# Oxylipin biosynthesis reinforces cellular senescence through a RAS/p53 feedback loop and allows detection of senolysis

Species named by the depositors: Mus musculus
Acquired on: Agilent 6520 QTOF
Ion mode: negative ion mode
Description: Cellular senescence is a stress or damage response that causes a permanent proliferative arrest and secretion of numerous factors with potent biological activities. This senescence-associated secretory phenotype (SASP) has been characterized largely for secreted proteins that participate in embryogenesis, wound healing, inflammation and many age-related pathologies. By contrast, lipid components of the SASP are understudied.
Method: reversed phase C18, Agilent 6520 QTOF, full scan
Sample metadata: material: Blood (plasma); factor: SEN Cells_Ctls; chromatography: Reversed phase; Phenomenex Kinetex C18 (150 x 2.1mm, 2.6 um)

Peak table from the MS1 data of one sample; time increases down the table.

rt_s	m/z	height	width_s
1150	775.558	1.4e3	16
1152	785.422	1.4e3	28
1153	211.131	8.7e2	8
1154	155.105	1.1e3	13
1154	111.079	1.1e3	15
1154	83.014	7.7e2	49
1155	671.365	1.1e3	12
1155	865.557	1.1e3	7
1155	840.569	8.8e2	23
1156	309.195	9.7e2	6
1157	537.506	1.2e3	94
1157	751.540	1.1e3	20
1157	794.566	8.3e2	84
1158	864.572	1.4e3	79
1158	597.528	1.1e3	33
1158	817.432	8.4e2	12
1159	109.065	8.6e2	7
1160	717.520	9.8e2	31
1160	170.944	8.0e2	61
1161	383.226	1.4e3	17
1161	321.174	9.5e2	7
1161	892.597	8.9e2	18
1161	441.306	8.1e2	9
1161	453.306	8.0e2	8
1161	753.426	8.0e2	9
1163	174.969	1.1e3	21
1163	730.537	7.7e2	33
1163	669.145	7.7e2	18
1164	358.296	1.8e3	18
1164	437.197	1.2e3	11
1164	815.554	9.8e2	16
1164	253.213	8.7e2	14
1165	141.051	1.6e3	44
1166	177.095	2.1e3	30
1166	125.060	1.0e3	40
1166	137.060	7.8e2	6
1167	185.190	2.2e3	35
1167	655.373	1.2e3	18
1167	787.434	1.1e3	13
1167	799.417	1.0e3	18
1167	602.257	8.7e2	12
1168	199.166	1.6e3	7
1169	153.091	1.3e3	15
1169	702.554	1.2e3	43
1169	768.548	1.1e3	59
1169	772.524	1.1e3	53
1169	167.106	8.4e2	9
1169	155.104	8.3e2	10
1169	93.033	8.0e2	7
1170	601.257	2.2e3	24
1170	241.213	1.3e3	14
1170	685.378	1.2e3	12
1171	751.545	1.1e3	7
1172	339.288	2.0e3	26
1172	743.539	1.1e3	8
1172	791.536	8.4e2	10
1172	741.519	7.6e2	14
1173	378.920	1.2e3	27
1174	311.258	1.5e3	8
1174	89.025	1.4e3	27
1174	213.151	1.2e3	20
1174	221.155	8.9e2	26
1175	127.073	1.2e3	38
1176	776.564	1.1e3	10
1176	340.289	1.1e3	10
1176	651.496	1.0e3	12
1176	395.249	1.0e3	10
1176	239.197	8.2e2	18
1177	249.965	9.5e2	17
1178	223.023	8.9e2	15
1179	801.419	1.8e3	23
1179	868.605	9.9e2	9
1179	830.571	9.4e2	18
1179	764.532	8.4e2	43
1180	701.557	2.0e3	102
1180	169.088	9.8e2	5
1180	395.311	8.6e2	14
1181	268.953	1.6e3	41
1182	520.911	2.0e3	7
1182	383.225	1.2e3	27
1182	437.196	1.1e3	15
1182	1036.999	9.0e2	20
1182	817.429	8.4e2	22
1184	96.959	1.1e3	10
1184	157.084	9.4e2	9
1184	223.026	9.3e2	16
1185	775.551	1.3e3	36
1185	1055.954	1.3e3	14
1185	153.094	8.6e2	9
1186	384.310	1.7e3	27
1186	241.217	1.5e3	15
1186	597.526	1.2e3	15
1186	277.216	9.5e2	7
1187	284.932	1.2e3	87
1188	211.134	7.7e2	15
1189	120.039	2.3e3	46
1189	687.411	1.9e3	31
1189	840.571	1.0e3	18
1189	802.562	9.8e2	28
1189	797.435	8.3e2	18
